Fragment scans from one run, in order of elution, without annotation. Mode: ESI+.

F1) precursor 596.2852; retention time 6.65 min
mz: [116.0721,142.0864,144.1038,179.1818,244.1322,266.1174,293.2036,321.1519,326.8997,336.2431,350.2318,350.2693,350.3448,351.2746,368.2892,441.7538,447.1391,593.3344]
i: [8.7,25.7,9.0,8.8,18.6,16.4,11.5,8.3,10.2,12.4,15.6,100.0,8.3,23.6,13.1,9.6,8.3,10.4]

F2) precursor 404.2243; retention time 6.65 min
mz: [63.9045,123.1163,142.0016,143.0728,180.0623,181.0669,184.1019,218.1108,236.0907,259.1375,280.1494,290.9982,309.1898,328.1310,337.2280,361.0645,362.0783,401.2791]
i: [48.9,60.9,53.3,51.1,100.0,46.7,47.8,51.1,51.1,56.5,52.2,52.2,51.1,50.0,47.8,53.3,50.0,56.5]

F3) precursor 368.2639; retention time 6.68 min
mz: [109.1025,126.1235,142.0856,144.1033,165.0903,188.0916,189.1627,210.9718,213.1679,227.1289,228.1271,294.2417,323.6742,326.9072,350.2704,351.2690,352.2836,354.2660]
i: [6.9,6.9,27.6,17.6,10.3,8.1,8.4,7.5,6.9,52.5,7.3,8.1,7.9,7.2,100.0,33.0,21.9,12.8]

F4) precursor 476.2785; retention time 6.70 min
mz: [222.0546,228.1857,236.1274,249.1388,250.1038,252.1202,254.1314,265.0614,292.9130,333.7309,350.2665,372.2471,392.2859,406.3096,409.2785,441.7803,473.3531,474.2832]
i: [31.0,26.2,30.5,29.4,25.7,43.3,24.6,24.6,28.9,33.7,44.4,41.2,26.2,25.7,25.7,28.9,58.3,100.0]

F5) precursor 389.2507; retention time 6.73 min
mz: [69.9631,105.8768,109.1027,111.0439,135.1128,164.0716,166.0856,166.1602,222.1171,241.1275,249.1073,255.9550,285.1472,292.2186,329.1995,386.2279,387.3039,387.7308]
i: [93.3,53.3,72.0,64.0,54.7,85.3,57.3,52.0,56.0,100.0,64.0,53.3,54.7,60.0,64.0,57.3,69.3,53.3]

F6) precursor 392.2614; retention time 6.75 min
mz: [166.0855,167.0356,167.0871,172.0846,189.1628,222.1160,223.1160,306.1367,319.1943,333.0219,333.0582,352.9305,358.2288,362.7378,366.7577,389.2657,390.1414,390.2664]
i: [22.8,7.8,4.3,6.0,5.2,7.5,4.7,4.5,4.7,4.4,5.5,5.0,4.3,4.4,4.5,67.1,4.7,100.0]

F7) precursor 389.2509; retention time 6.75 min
mz: [138.0538,142.0871,149.0218,157.0674,166.0850,167.0922,176.0639,222.1147,273.0887,281.9742,314.3751,327.3031,364.2443,368.3062,371.2320,373.2480,386.2223,387.7498]
i: [24.2,21.3,36.2,19.6,100.0,19.6,30.4,24.2,20.4,21.3,24.6,21.7,22.1,21.3,22.1,21.7,28.3,20.8]

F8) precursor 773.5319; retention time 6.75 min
mz: [144.1077,222.1115,223.1226,277.0085,306.1458,361.0460,387.2563,389.2665,390.2651,391.2684,392.2773,392.8081,393.2819,394.2170,404.2762,405.2789,406.2873,771.4938]
i: [5.7,7.6,6.2,5.2,6.4,5.3,5.1,75.8,17.6,11.5,57.1,5.1,8.6,5.1,100.0,15.8,11.8,5.9]

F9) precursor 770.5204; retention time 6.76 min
mz: [142.0862,186.1377,237.0572,350.2723,389.2675,390.2669,391.2274,391.2704,392.2803,393.2165,393.2823,404.2759,405.2830,406.2759,415.9050,551.2935,593.8744,630.8032]
i: [3.3,3.2,2.9,3.6,100.0,22.5,4.9,4.0,23.2,3.2,4.5,45.5,15.0,4.3,3.6,2.9,2.9,3.6]

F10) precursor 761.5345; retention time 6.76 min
mz: [144.1124,166.0825,326.8893,336.2573,339.0796,343.2135,350.2668,359.2866,375.2460,376.2494,377.2617,378.7491,389.2658,390.2725,391.2726,392.2754,393.2808,561.8775]
i: [13.6,11.7,9.9,12.2,10.1,10.7,12.2,10.9,22.6,17.6,11.9,11.9,100.0,44.8,14.1,68.1,20.8,11.3]

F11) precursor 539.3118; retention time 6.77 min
mz: [142.0859,143.0858,144.1016,145.1051,178.0925,182.0829,196.0961,206.0864,228.1223,229.1265,255.1526,270.1325,272.1488,294.2046,312.2146,336.2554,382.2592,537.3469]
i: [100.0,17.6,38.2,16.7,17.4,21.7,23.7,20.2,49.9,19.5,16.7,24.1,70.1,39.9,24.3,23.9,39.3,17.1]

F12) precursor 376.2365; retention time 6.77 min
mz: [107.0857,129.0672,166.0854,177.1211,185.0858,205.1605,222.1156,249.1003,251.2558,252.1174,303.0530,315.1583,319.1797,319.2117,343.2462,361.2270,366.7572,374.2771]
i: [100.0,72.8,68.2,75.8,59.1,72.8,68.2,68.2,80.3,57.6,75.8,60.6,60.6,59.1,66.7,80.3,63.7,86.4]

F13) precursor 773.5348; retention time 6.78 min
mz: [142.0950,166.0845,330.8864,337.2462,389.2668,390.2688,391.2715,392.2793,393.2804,394.2753,404.2781,405.2788,413.2835,422.1884,663.4020,770.4529,771.4131,771.4804]
i: [5.7,10.1,5.7,6.1,100.0,40.4,21.0,38.8,8.9,5.6,57.4,9.3,5.8,6.0,6.0,7.1,6.0,13.3]

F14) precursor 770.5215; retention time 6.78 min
mz: [144.1022,166.0848,180.0719,222.1071,223.1104,274.1316,375.2534,389.2657,390.2671,391.2756,392.2751,393.2811,404.2793,405.2726,406.2460,420.2356,608.2670,678.3662]
i: [8.1,7.2,3.7,6.1,3.7,4.6,3.7,100.0,28.5,11.2,18.7,10.0,29.1,6.8,4.0,4.0,4.0,3.7]

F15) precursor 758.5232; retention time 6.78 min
mz: [182.0426,222.1167,228.1037,242.1071,259.0862,375.2516,376.2559,388.2744,389.2647,390.2642,391.2708,392.2757,404.2762,406.2841,418.2041,428.7255,680.2589,756.8398]
i: [4.1,5.0,4.0,4.1,4.1,39.0,16.8,5.0,100.0,18.0,10.7,19.6,7.2,5.0,4.6,4.5,4.4,4.5]

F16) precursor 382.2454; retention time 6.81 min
mz: [98.0954,111.0781,114.0553,121.0663,126.0874,142.0862,143.0941,163.1142,183.0988,203.0702,204.1755,221.1897,223.1756,227.1268,315.0167,364.2836,365.2852,366.2896]
i: [7.9,7.7,8.8,12.2,7.7,39.4,9.1,8.7,7.7,9.4,8.3,8.8,8.2,40.0,8.0,100.0,34.5,10.8]

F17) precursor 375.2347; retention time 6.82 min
mz: [121.1046,133.0896,152.1603,193.1177,220.9375,229.1205,247.1604,266.8287,280.1494,309.1512,309.1985,313.2046,318.2314,334.2497,355.1978,373.1245,373.2160,373.7127]
i: [64.9,59.7,77.9,53.2,55.8,51.9,53.2,58.4,70.1,97.3,53.2,51.9,53.2,62.3,57.1,62.3,100.0,57.1]

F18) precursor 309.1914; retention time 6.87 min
mz: [124.1226,147.1202,149.0279,188.9271,226.0470,230.0729,244.2911,252.1931,265.1252,266.0103,269.9902,290.2721,307.1799]
i: [67.2,62.3,75.4,64.0,78.7,73.8,59.0,62.3,60.7,62.3,62.3,72.1,100.0]

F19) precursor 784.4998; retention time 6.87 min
mz: [139.1095,248.0995,336.2530,350.2644,372.2468,375.2524,389.2660,389.3462,390.2670,391.2664,418.2538,419.2626,420.2669,421.2790,422.2763,432.2628,434.2886,498.2390]
i: [3.0,2.6,2.9,3.9,10.8,4.1,100.0,3.1,39.3,6.5,6.9,2.9,6.2,3.1,3.0,3.2,4.2,4.3]

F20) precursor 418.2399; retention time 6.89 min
mz: [98.0970,142.0859,144.1012,271.2176,350.2697,351.2731,360.2513,361.2616,372.1867,372.2506,373.2555,374.2651]
i: [3.0,8.4,4.3,2.2,30.7,15.8,2.2,2.7,2.6,100.0,22.9,6.9]

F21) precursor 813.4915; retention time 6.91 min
mz: [172.1288,236.0961,249.1537,283.1744,350.2699,351.2809,372.2518,373.2542,374.2605,389.2683,417.2932,418.2567,418.3099,419.2588,420.2748,421.2733,434.2881,698.4152]
i: [5.5,6.1,5.7,5.8,18.1,9.2,40.1,25.6,7.2,13.5,5.7,100.0,8.0,13.0,39.8,6.6,6.5,6.8]

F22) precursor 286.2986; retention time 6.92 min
mz: [111.1150,135.0132,182.1583,201.1004,205.1237,206.1365,215.1243,220.9390,235.0581,243.1517,244.2729,247.8932,253.2310,267.2615,283.1112,284.2291,284.2914,284.3329]
i: [25.5,24.5,23.0,27.4,22.5,27.9,22.1,24.0,29.4,30.9,27.0,24.0,23.0,23.5,24.0,40.2,31.4,100.0]

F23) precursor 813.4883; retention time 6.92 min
mz: [142.0844,205.0525,207.1816,350.2701,361.2426,372.2504,373.2561,374.2638,389.2690,416.2216,418.2563,419.2589,420.1843,420.2682,421.2725,422.2711,450.2686,485.3242]
i: [11.7,4.8,6.8,26.4,4.5,60.9,14.9,9.3,9.5,6.0,100.0,24.9,5.5,35.4,14.2,4.6,4.9,4.9]

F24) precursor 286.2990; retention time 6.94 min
mz: [97.9961,109.1067,111.1171,124.9888,130.1251,165.1281,210.1145,217.9730,222.2291,234.1532,249.2200,250.9000,266.2283,267.0860,278.1422,284.2331,284.2961,284.3317]
i: [34.9,31.6,28.9,25.7,27.6,26.3,34.2,24.3,32.2,30.9,28.3,30.9,26.3,24.3,31.6,33.6,53.3,100.0]

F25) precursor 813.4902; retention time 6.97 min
mz: [142.0886,144.1008,207.1737,350.2672,351.2733,360.2514,372.2529,373.2527,374.2595,418.2563,419.2576,420.2702,421.2773]
i: [3.1,2.6,2.5,16.6,3.9,3.6,71.9,21.3,6.8,100.0,26.3,42.8,6.3]

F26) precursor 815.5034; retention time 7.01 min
mz: [142.0882,350.2646,360.2490,361.2535,372.2501,373.2550,389.2648,418.2560,419.2574,420.2723,421.2746,422.2765,813.5189]
i: [2.7,6.2,10.1,2.7,29.6,3.4,3.0,57.7,20.5,100.0,26.0,5.7,2.3]

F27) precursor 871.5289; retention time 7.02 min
mz: [194.0812,266.1387,301.2135,348.2516,388.2575,418.2575,420.2723,437.3078,437.8571,472.3607,474.2808,476.2980,477.3009,479.3055,495.3650,521.0984,710.3381,741.2950]
i: [5.2,8.2,5.1,5.7,5.7,6.0,9.7,5.1,5.1,5.1,11.1,100.0,26.9,7.1,5.6,5.1,5.6,5.3]

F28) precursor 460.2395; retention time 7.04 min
mz: [121.1003,166.0819,188.1024,194.9690,196.0957,245.1161,252.0923,305.2147,310.2200,316.2083,338.2665,363.2340,402.2639,402.3519,404.2537,418.2575,420.2725,458.2502]
i: [33.8,31.2,43.3,28.0,27.4,30.6,28.0,28.7,31.2,30.0,28.0,28.0,46.5,37.6,28.0,28.0,100.0,29.3]

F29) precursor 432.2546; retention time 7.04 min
mz: [142.0867,144.1051,166.0855,181.1687,199.0965,277.2500,293.1392,294.2381,296.2173,311.2935,333.1829,350.2687,351.2684,372.2465,373.2523,374.2642,398.3235,429.3234]
i: [25.5,19.2,18.2,17.6,17.9,17.3,23.6,19.8,19.2,18.2,21.1,55.6,22.6,100.0,31.4,35.8,17.6,22.3]

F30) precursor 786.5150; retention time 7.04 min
mz: [350.2649,360.2484,361.2563,389.2655,390.2693,391.2734,420.2719,421.2769,422.2766]
i: [3.2,3.7,2.5,100.0,23.9,4.7,41.4,18.5,3.4]

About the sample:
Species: Cyanobacteria
Mass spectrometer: maXis
Preparation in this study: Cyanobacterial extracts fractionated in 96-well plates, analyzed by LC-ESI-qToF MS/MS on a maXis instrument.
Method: LC-ESI-qToF MS/MS, maXis
Study: Cyanobacteria
